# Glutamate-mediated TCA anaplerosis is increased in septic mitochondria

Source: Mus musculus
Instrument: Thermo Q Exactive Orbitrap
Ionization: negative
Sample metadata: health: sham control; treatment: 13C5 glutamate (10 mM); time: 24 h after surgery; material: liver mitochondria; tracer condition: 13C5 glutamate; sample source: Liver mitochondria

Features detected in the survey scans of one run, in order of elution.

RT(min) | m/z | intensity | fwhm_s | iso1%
32.38 | 1019.602 | 7.4e5 | 22 | 69
32.38 | 529.315 | 3.5e5 | 26 | 18
32.40 | 588.332 | 3.8e5 | 29 | 33
32.40 | 684.350 | 3.0e5 | 36 | -
32.41 | 323.154 | 5.4e5 | 9 | 11
32.42 | 383.176 | 9.1e5 | 9 | 15
32.42 | 381.230 | 2.9e5 | 10 | 25
32.42 | 553.314 | 2.7e5 | 24 | -
32.42 | 578.372 | 2.1e5 | 8 | -
32.43 | 887.561 | 2.5e5 | 58 | -
32.43 | 528.311 | 1.1e6 | 32 | -
32.43 | 629.356 | 2.2e5 | 29 | -
32.46 | 387.276 | 1.9e6 | 6 | 22
32.46 | 171.103 | 6.3e5 | 11 | -
32.46 | 612.332 | 3.9e5 | 27 | -
32.46 | 489.279 | 2.5e5 | 6 | 27
32.46 | 578.324 | 2.4e5 | 16 | -
32.46 | 441.251 | 2.1e5 | 9 | -
32.47 | 253.218 | 3.6e6 | 3 | -
32.47 | 505.315 | 7.6e5 | 34 | -
32.49 | 367.359 | 3.3e5 | 53 | -
32.50 | 299.260 | 7.6e5 | 10 | 19
32.50 | 995.603 | 2.3e5 | 23 | -
32.51 | 504.311 | 2.6e6 | 35 | -
32.54 | 481.334 | 3.7e5 | 6 | 38
32.54 | 387.324 | 2.4e5 | 7 | -
32.54 | 594.343 | 2.1e5 | 27 | -
32.55 | 796.548 | 4.1e5 | 10 | -
32.55 | 700.581 | 2.8e5 | 12 | -
32.55 | 578.372 | 2.6e5 | 3 | -
32.55 | 336.225 | 2.4e5 | 11 | -
32.56 | 772.548 | 6.6e5 | 10 | 44
32.57 | 507.444 | 4.5e5 | 7 | 40
32.57 | 820.547 | 3.2e5 | 9 | -
32.57 | 267.245 | 2.1e5 | 12 | -
32.58 | 469.403 | 2.4e5 | 6 | -
32.58 | 797.551 | 1.9e5 | 10 | -
32.59 | 660.350 | 6.2e5 | 34 | 36
32.59 | 699.578 | 6.1e5 | 11 | -
32.60 | 253.212 | 5.0e5 | 10 | -
